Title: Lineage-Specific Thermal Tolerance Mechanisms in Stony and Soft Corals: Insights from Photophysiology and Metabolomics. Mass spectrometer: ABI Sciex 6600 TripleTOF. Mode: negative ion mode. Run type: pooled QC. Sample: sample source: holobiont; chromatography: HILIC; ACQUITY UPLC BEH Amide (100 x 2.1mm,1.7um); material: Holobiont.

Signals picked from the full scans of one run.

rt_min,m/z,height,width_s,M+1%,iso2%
1.64,136.052,6.7e5,18,-,-
1.65,460.283,6.6e6,11,-,-
1.65,98.025,6.1e6,19,-,-
1.65,109.004,5.6e6,105,-,-
1.65,509.276,5.3e6,7,31,-
1.65,511.292,4.3e6,6,35,-
1.65,283.264,3.3e6,11,-,-
1.65,287.089,2.3e6,9,-,-
1.65,569.298,2.0e6,6,-,-
1.65,171.030,1.8e6,11,-,-
1.65,782.617,1.8e6,9,55,-
1.65,781.595,1.7e6,14,-,-
1.65,124.052,1.3e6,16,-,-
1.65,635.413,1.1e6,7,-,-
1.65,133.016,1.1e6,34,-,-
1.65,266.034,9.6e5,15,-,-
1.65,827.597,9.5e5,8,-,-
1.65,324.921,8.9e5,16,-,-
1.65,507.030,7.5e5,5,-,-
1.66,120.009,1.2e7,3,-,-
1.66,572.417,1.1e7,6,35,-
1.66,112.040,1.0e7,3,-,-
1.66,166.051,6.7e6,3,-,-
1.66,124.991,2.8e6,3,-,-
1.66,156.067,2.3e6,12,-,-
1.66,339.120,2.2e6,11,-,-
1.66,269.078,2.0e6,13,-,-
1.66,303.233,1.8e6,11,-,-
1.66,858.608,1.5e6,12,-,-
1.66,189.067,1.5e6,5,-,-
1.66,408.142,1.4e6,13,-,-
1.66,88.004,1.3e6,17,-,-
1.66,126.056,1.2e6,29,-,-
1.66,306.179,1.2e6,16,-,-
1.66,139.040,1.2e6,6,-,-
1.66,233.057,1.2e6,16,-,-
1.66,826.598,1.1e6,10,-,-
1.66,237.089,1.0e6,9,-,-
1.66,205.062,1.0e6,33,-,-
1.66,234.078,9.5e5,8,-,-
1.66,163.051,9.5e5,9,-,-
1.66,809.583,9.2e5,16,-,-
1.66,177.031,9.2e5,15,-,-
1.66,367.249,8.9e5,6,-,-
1.66,142.051,8.5e5,21,-,-
1.66,842.596,8.5e5,7,-,-
1.66,224.057,7.8e5,13,-,-
1.66,281.249,7.1e5,6,-,-
1.66,270.062,7.1e5,5,-,-
1.67,574.433,7.3e6,11,-,-
1.67,113.036,1.2e6,13,-,-
1.67,80.002,1.1e6,32,-,-
1.67,548.408,1.0e6,20,-,-
1.67,86.001,9.7e5,9,-,-
1.67,643.418,8.9e5,5,-,-
1.67,86.025,8.8e5,14,-,-
1.67,227.202,8.6e5,4,-,-
1.67,96.045,8.5e5,9,-,-
1.67,840.615,8.4e5,8,-,-
1.67,406.126,7.4e5,3,-,-
1.67,83.001,7.2e5,13,-,-
1.68,568.280,4.4e6,21,-,-
1.68,588.205,1.5e6,13,-,-
1.68,475.294,8.9e5,9,-,-
1.68,175.051,8.0e5,10,-,-
1.68,207.042,7.3e5,16,-,-
1.68,727.556,7.1e5,5,-,-
1.68,144.020,6.9e5,13,-,-
1.69,171.103,1.2e7,7,11,-
1.69,365.270,5.3e6,5,30,-
1.69,558.402,4.4e6,7,34,-
1.69,149.036,3.4e6,9,-,-
1.69,254.034,1.5e6,19,-,-
1.69,239.068,1.4e6,9,-,-
1.69,201.150,9.7e5,6,-,-
1.71,135.031,6.2e6,94,-,-
1.71,662.413,3.2e6,6,40,-
1.71,676.428,2.5e6,5,41,-
1.71,401.146,2.2e6,14,-,-
1.71,347.259,1.4e6,6,-,-
1.71,106.030,1.3e6,7,-,-
1.71,333.058,1.3e6,10,-,-
1.71,1070.561,1.0e6,37,-,-
1.71,149.011,8.5e5,31,-,-
1.72,107.036,2.0e6,306,-,-
1.73,86.001,9.1e5,13,-,-
1.73,176.010,6.9e5,8,-,-
1.74,580.363,4.6e6,7,28,23
1.74,607.382,4.6e6,7,41,-
1.74,241.083,3.5e6,9,-,-
1.74,317.063,1.4e6,9,-,-
1.74,1034.541,1.3e6,10,78,-
1.74,766.576,1.2e6,36,-,-
1.74,569.283,1.1e6,6,-,-
1.74,1031.522,1.0e6,10,72,-
1.74,169.016,6.7e5,7,-,-
1.75,1060.556,1.3e6,11,-,-
1.75,174.043,1.0e6,26,-,-
1.75,707.504,8.8e5,7,-,-
1.75,790.539,7.6e5,16,-,-
